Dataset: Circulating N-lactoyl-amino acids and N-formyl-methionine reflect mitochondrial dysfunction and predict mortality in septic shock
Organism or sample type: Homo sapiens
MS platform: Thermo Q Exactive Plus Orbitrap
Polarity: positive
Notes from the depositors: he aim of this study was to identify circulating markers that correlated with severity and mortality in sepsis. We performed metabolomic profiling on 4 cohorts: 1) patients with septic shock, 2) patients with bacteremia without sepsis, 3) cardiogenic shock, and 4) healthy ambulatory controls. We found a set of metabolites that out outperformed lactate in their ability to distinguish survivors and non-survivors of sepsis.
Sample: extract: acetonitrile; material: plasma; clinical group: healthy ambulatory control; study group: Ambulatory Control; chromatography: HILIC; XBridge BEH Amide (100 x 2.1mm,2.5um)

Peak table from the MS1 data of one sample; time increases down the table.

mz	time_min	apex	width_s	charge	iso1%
848.652	1.50	3.1e5	9	1	50
117.091	1.50	2.9e5	6	-	-
828.551	1.50	2.2e5	5	1	52
776.558	1.50	2.2e5	6	-	-
92.843	1.50	2.2e5	5	-	-
251.185	1.50	1.9e5	7	-	-
92.507	1.50	1.9e5	5	-	-
88.399	1.50	1.8e5	6	-	-
774.542	1.50	1.7e5	5	-	-
846.637	1.50	1.6e5	7	1	53
205.097	1.50	1.1e5	8	-	-
86.726	1.52	7.3e5	6	-	-
822.634	1.52	6.6e5	8	1	54
125.000	1.52	6.3e5	5	-	-
750.543	1.52	4.6e5	6	1	53
752.558	1.52	4.1e5	7	1	48
792.552	1.52	4.1e5	6	1	44
778.537	1.52	4.0e5	8	1	42
748.526	1.52	3.6e5	7	1	49
822.597	1.52	3.1e5	6	1	43
840.620	1.52	3.1e5	7	1	34
850.668	1.52	2.3e5	9	-	-
195.639	1.52	1.9e5	6	-	-
824.613	1.52	1.7e5	5	-	-
740.557	1.52	1.6e5	6	-	-
778.574	1.52	1.5e5	3	-	-
876.681	1.52	1.5e5	10	1	87
279.134	1.52	7.3e4	7	-	-
768.553	1.54	8.3e5	6	1	40
754.538	1.54	8.3e5	7	1	40
98.984	1.54	6.9e5	15	-	-
724.526	1.54	4.1e5	7	1	50
764.522	1.54	3.8e5	6	1	42
111.117	1.54	3.0e5	6	-	-
211.144	1.54	1.7e5	9	-	-
90.289	1.54	1.7e5	8	-	-
210.112	1.54	1.5e5	6	-	-
87.621	1.54	1.4e5	6	-	-
166.026	1.54	1.1e5	13	-	-
90.400	1.54	1.1e5	6	-	-
82.506	1.54	1.0e5	6	-	-
81.053	1.54	8.3e4	31	-	-
172.087	1.54	6.7e4	11	-	-
82.618	1.54	5.8e4	5	-	-
746.567	1.56	6.6e5	8	1	54
431.315	1.56	6.1e5	6	1	33
770.566	1.56	5.1e5	7	1	57
135.101	1.56	4.9e5	9	-	-
189.639	1.56	3.5e5	7	-	-
740.523	1.56	2.9e5	6	1	43
800.613	1.56	2.3e5	7	1	47
184.067	1.56	2.2e5	14	-	-
72.081	1.56	1.7e5	19	-	-
185.076	1.56	1.6e5	16	-	-
189.890	1.56	1.4e5	7	-	-
85.841	1.56	1.0e5	5	-	-
159.092	1.56	9.6e4	11	-	-
196.647	1.56	7.0e4	5	-	-
130.065	1.58	9.2e5	8	1	8
746.604	1.58	9.1e5	8	1	47
84.619	1.58	8.6e5	7	-	-
175.086	1.58	7.1e5	11	1	9
706.537	1.58	5.6e5	7	1	41
156.102	1.58	5.1e5	9	-	-
718.572	1.58	4.6e5	8	1	35
191.081	1.58	2.4e5	6	-	-
84.730	1.58	2.0e5	6	-	-
81.393	1.58	1.7e5	6	-	-
716.558	1.58	1.6e5	5	-	-
796.524	1.58	1.4e5	9	-	-
700.527	1.58	1.4e5	6	-	-
158.060	1.58	1.3e5	39	-	-
157.076	1.58	1.1e5	31	-	-
143.107	1.60	3.0e5	4	-	-
716.522	1.60	2.5e5	5	-	-
720.587	1.60	2.1e5	8	-	-
195.088	1.60	1.7e5	7	-	-
153.127	1.60	1.6e5	12	-	-
203.081	1.60	1.6e5	7	-	-
547.218	1.60	1.3e5	8	-	-
772.550	1.60	7.7e4	5	-	-
344.243	1.62	8.1e5	5	1	16
673.527	1.62	6.7e5	5	1	40
448.341	1.62	4.0e5	4	-	-
727.574	1.62	3.9e5	5	-	-
422.326	1.62	3.6e5	5	-	-
256.300	1.62	3.5e5	6	-	-
454.388	1.62	3.2e5	4	-	-
386.326	1.62	3.1e5	4	-	-
774.563	1.62	3.1e5	5	-	-
776.579	1.62	2.2e5	5	-	-
300.134	1.62	2.1e5	27	-	-
715.574	1.62	2.1e5	5	-	-
221.092	1.62	1.9e5	15	-	-
647.512	1.62	1.9e5	5	-	-
197.128	1.62	1.8e5	6	-	-
167.106	1.62	1.7e5	6	-	-
78.061	1.62	1.6e5	5	-	-
447.310	1.62	1.3e5	5	-	-
230.248	1.62	1.2e5	5	-	-
140.011	1.62	1.0e5	15	-	-
699.544	1.62	8.6e4	5	-	-
521.420	1.62	8.6e4	5	-	-
126.055	1.62	7.4e4	9	-	-
132.044	1.62	6.7e4	24	-	-
813.681	1.64	9.1e5	6	1	39
731.605	1.64	8.8e5	5	1	39
816.620	1.64	6.7e5	8	1	47
757.621	1.64	6.1e5	5	-	-
100.076	1.64	5.8e5	9	-	-
157.083	1.64	5.1e5	6	-	-
904.589	1.64	4.6e5	5	1	56
552.402	1.64	4.4e5	6	-	-
627.534	1.64	4.3e5	5	1	40
394.295	1.64	4.3e5	6	-	-
809.649	1.64	4.2e5	5	-	-
506.360	1.64	4.0e5	6	1	31
86.096	1.64	3.6e5	13	-	-
396.310	1.64	3.3e5	5	-	-
78.285	1.64	2.7e5	5	-	-
717.589	1.64	2.7e5	5	-	-
799.668	1.64	2.6e5	6	1	63
592.469	1.64	2.4e5	5	-	-
783.634	1.64	2.4e5	5	1	79
494.360	1.64	2.3e5	5	-	-
844.652	1.64	2.0e5	7	-	-
842.636	1.64	1.7e5	9	-	-
564.438	1.64	1.7e5	5	-	-
199.107	1.64	1.7e5	6	-	-
590.453	1.64	1.6e5	5	-	-
85.028	1.64	1.4e5	6	-	-
90.091	1.64	1.2e5	44	-	-
440.373	1.64	1.2e5	5	-	-
594.485	1.64	1.1e5	5	-	-
216.159	1.64	1.0e5	5	-	-
85.027	1.64	6.2e4	5	-	-
550.386	1.66	8.2e5	6	1	25
538.386	1.66	3.6e5	6	-	-
572.370	1.66	3.4e5	5	-	-
152.128	1.66	2.1e5	8	-	-
104.105	1.66	1.4e5	19	-	-
286.127	1.66	9.8e4	23	-	-
548.372	1.68	5.8e5	6	1	43
582.423	1.68	5.0e5	6	1	29
566.321	1.68	3.8e5	5	-	-
466.329	1.68	3.1e5	6	-	-
336.063	1.68	2.3e5	5	-	-
562.328	1.68	1.8e5	6	-	-
806.469	1.68	1.6e5	5	-	-
131.090	1.68	1.4e5	6	-	-
580.409	1.70	4.9e5	6	-	-
602.392	1.70	2.0e5	6	-	-
536.370	1.70	2.0e5	5	-	-
560.310	1.70	1.6e5	7	-	-
781.458	1.70	1.3e5	7	-	-
92.037	1.70	1.3e5	53	-	-
464.313	1.70	1.2e5	8	-	-
166.062	1.70	1.1e5	8	-	-
130.586	1.70	1.1e5	5	-	-
71.071	1.70	1.0e5	7	-	-
356.279	1.72	7.4e5	7	1	27
578.392	1.72	6.7e5	7	1	26
508.340	1.72	6.2e5	6	1	19
478.328	1.72	5.7e5	5	-	-
124.083	1.72	4.2e5	7	-	-
438.297	1.72	3.0e5	6	-	-
366.263	1.72	2.6e5	6	-	-
502.331	1.72	2.5e5	5	-	-
528.308	1.72	2.3e5	6	-	-
391.284	1.72	2.2e5	54	-	-
302.214	1.72	1.9e5	6	-	-
504.344	1.72	1.7e5	6	-	-
130.082	1.72	1.5e5	6	-	-
124.333	1.72	1.3e5	5	-	-
416.316	1.74	3.5e5	7	1	39
205.086	1.74	8.1e4	19	-	-
496.280	1.76	3.5e5	7	-	-
140.107	1.76	1.7e5	13	-	-
516.306	1.76	1.2e5	5	-	-
500.276	1.76	1.2e5	7	-	-
492.307	1.76	8.7e4	6	-	-
88.058	1.76	4.0e4	31	-	-
340.248	1.78	3.1e5	8	1	34
330.263	1.78	2.5e5	7	-	-
184.060	1.78	1.8e5	8	-	-
758.624	1.78	1.1e5	10	-	-
479.331	1.78	8.6e4	4	-	-
815.691	1.78	8.4e4	12	-	-
154.086	1.78	7.8e4	23	-	-
804.550	1.78	6.4e4	16	-	-
788.669	1.78	6.2e4	30	-	-
842.635	1.78	5.6e4	15	-	-
796.584	1.78	5.3e4	5	-	-
135.080	1.78	4.8e4	83	-	-
428.374	1.80	1.8e5	6	-	-
132.102	1.80	1.8e5	13	-	-
112.076	1.80	1.5e5	8	-	-
195.113	1.80	1.4e5	8	-	-
176.090	1.80	8.1e4	17	-	-
772.618	1.80	6.4e4	16	-	-
